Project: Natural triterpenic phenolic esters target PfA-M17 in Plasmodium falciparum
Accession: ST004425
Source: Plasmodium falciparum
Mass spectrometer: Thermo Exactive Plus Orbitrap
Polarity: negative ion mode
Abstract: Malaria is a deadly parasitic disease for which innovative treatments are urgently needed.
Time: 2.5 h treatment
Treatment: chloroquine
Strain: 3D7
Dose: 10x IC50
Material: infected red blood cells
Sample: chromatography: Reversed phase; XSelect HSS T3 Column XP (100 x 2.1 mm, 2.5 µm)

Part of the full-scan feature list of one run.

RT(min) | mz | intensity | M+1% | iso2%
19.82 | 605.451 | 4.2e5 | - | -
19.83 | 283.190 | 1.9e6 | 15 | -
19.83 | 439.279 | 6.8e5 | - | -
19.83 | 331.214 | 5.3e5 | - | -
19.83 | 372.293 | 4.4e5 | - | -
19.83 | 480.415 | 4.3e5 | - | -
19.84 | 277.143 | 3.3e6 | 16 | -
19.84 | 295.238 | 2.1e6 | 19 | -
19.84 | 379.258 | 1.4e6 | 23 | -
19.84 | 388.269 | 1.3e6 | 20 | -
19.84 | 372.229 | 1.2e6 | - | -
19.84 | 453.368 | 1.1e6 | 30 | -
19.84 | 403.271 | 1.0e6 | - | -
19.84 | 428.319 | 7.2e5 | - | -
19.84 | 250.144 | 6.3e5 | - | -
19.84 | 340.259 | 6.0e5 | - | -
19.84 | 308.198 | 5.1e5 | - | -
19.85 | 409.341 | 3.8e6 | 26 | -
19.85 | 320.221 | 3.5e6 | 21 | -
19.85 | 321.217 | 8.1e5 | - | -
19.85 | 424.305 | 4.4e5 | - | -
19.85 | 392.315 | 4.3e5 | - | -
19.86 | 356.279 | 1.1e6 | - | -
19.86 | 578.414 | 7.4e5 | 39 | -
19.86 | 281.174 | 4.8e5 | - | -
19.87 | 427.315 | 2.6e6 | - | -
19.87 | 386.309 | 4.3e5 | - | -
19.88 | 302.232 | 2.0e6 | 17 | -
19.88 | 378.227 | 1.9e6 | 23 | -
19.88 | 318.206 | 1.6e6 | 20 | -
19.88 | 383.326 | 1.5e6 | 29 | -
19.88 | 293.175 | 6.1e5 | - | -
19.88 | 263.164 | 6.1e5 | - | -
19.88 | 385.225 | 5.1e5 | - | -
19.88 | 294.242 | 4.0e5 | - | -
19.89 | 348.216 | 1.3e6 | 21 | -
19.90 | 392.243 | 2.7e6 | 24 | -
19.90 | 252.159 | 2.4e6 | 15 | -
19.90 | 332.222 | 2.0e6 | 22 | -
19.90 | 394.305 | 5.5e5 | - | -
19.90 | 397.341 | 4.1e5 | - | -
19.91 | 357.311 | 1.2e6 | - | -
19.91 | 415.352 | 5.1e5 | - | -
19.91 | 340.295 | 4.0e5 | - | -
19.92 | 400.316 | 5.9e5 | - | -
19.92 | 460.329 | 5.6e5 | - | -
19.93 | 319.214 | 2.4e6 | - | -
19.93 | 414.303 | 1.9e6 | - | -
19.93 | 484.373 | 1.5e6 | 27 | -
19.93 | 384.257 | 1.2e6 | - | -
19.93 | 373.261 | 1.1e6 | - | -
19.93 | 359.209 | 9.5e5 | - | -
19.93 | 321.211 | 7.9e5 | - | -
19.93 | 372.249 | 4.9e5 | - | -
19.93 | 301.212 | 4.4e5 | - | -
19.94 | 408.274 | 2.6e6 | 23 | -
19.94 | 390.259 | 6.2e5 | - | -
19.95 | 441.295 | 1.9e6 | 26 | -
19.95 | 399.248 | 1.5e6 | 22 | -
19.95 | 336.193 | 8.4e5 | - | -
19.95 | 548.441 | 6.5e5 | - | -
19.95 | 338.305 | 4.9e5 | - | -
19.96 | 359.290 | 2.4e6 | 20 | -
19.96 | 364.259 | 4.0e5 | - | -
19.97 | 254.211 | 2.1e6 | 14 | -
19.97 | 299.269 | 7.6e5 | - | -
19.97 | 523.409 | 5.1e5 | - | -
19.97 | 402.263 | 5.0e5 | - | -
19.97 | 360.274 | 4.1e5 | - | -
19.98 | 425.336 | 3.1e6 | 24 | -
19.98 | 299.188 | 2.7e6 | 18 | 35
19.98 | 527.431 | 2.3e6 | 33 | -
19.98 | 333.193 | 2.2e6 | 15 | 29
19.98 | 457.399 | 1.4e6 | 28 | -
19.98 | 490.363 | 1.2e6 | 34 | -
19.98 | 451.279 | 6.9e5 | - | -
19.98 | 424.269 | 6.3e5 | - | -
19.98 | 546.425 | 6.2e5 | - | -
19.98 | 524.368 | 6.1e5 | - | -
19.98 | 308.198 | 5.3e5 | - | -
19.98 | 298.220 | 5.2e5 | - | -
19.98 | 650.508 | 5.2e5 | - | -
19.98 | 366.274 | 5.2e5 | - | -
19.98 | 426.296 | 4.4e5 | - | -
19.98 | 673.524 | 4.4e5 | - | -
19.98 | 599.452 | 4.4e5 | - | -
19.98 | 689.555 | 4.4e5 | - | -
19.98 | 543.426 | 4.3e5 | - | -
19.98 | 302.188 | 4.1e5 | - | -
19.98 | 317.222 | 3.9e5 | - | -
19.98 | 432.285 | 3.8e5 | - | -
19.98 | 289.212 | 8.6e5 | - | -
19.98 | 414.248 | 5.3e5 | - | -
19.99 | 635.545 | 7.5e5 | 46 | -
19.99 | 387.248 | 6.6e5 | - | -
19.99 | 355.266 | 5.8e5 | - | -
19.99 | 669.550 | 4.8e5 | - | -
20.00 | 262.180 | 3.0e6 | 16 | -
20.00 | 441.368 | 7.4e5 | - | -
20.00 | 437.264 | 5.0e5 | - | -
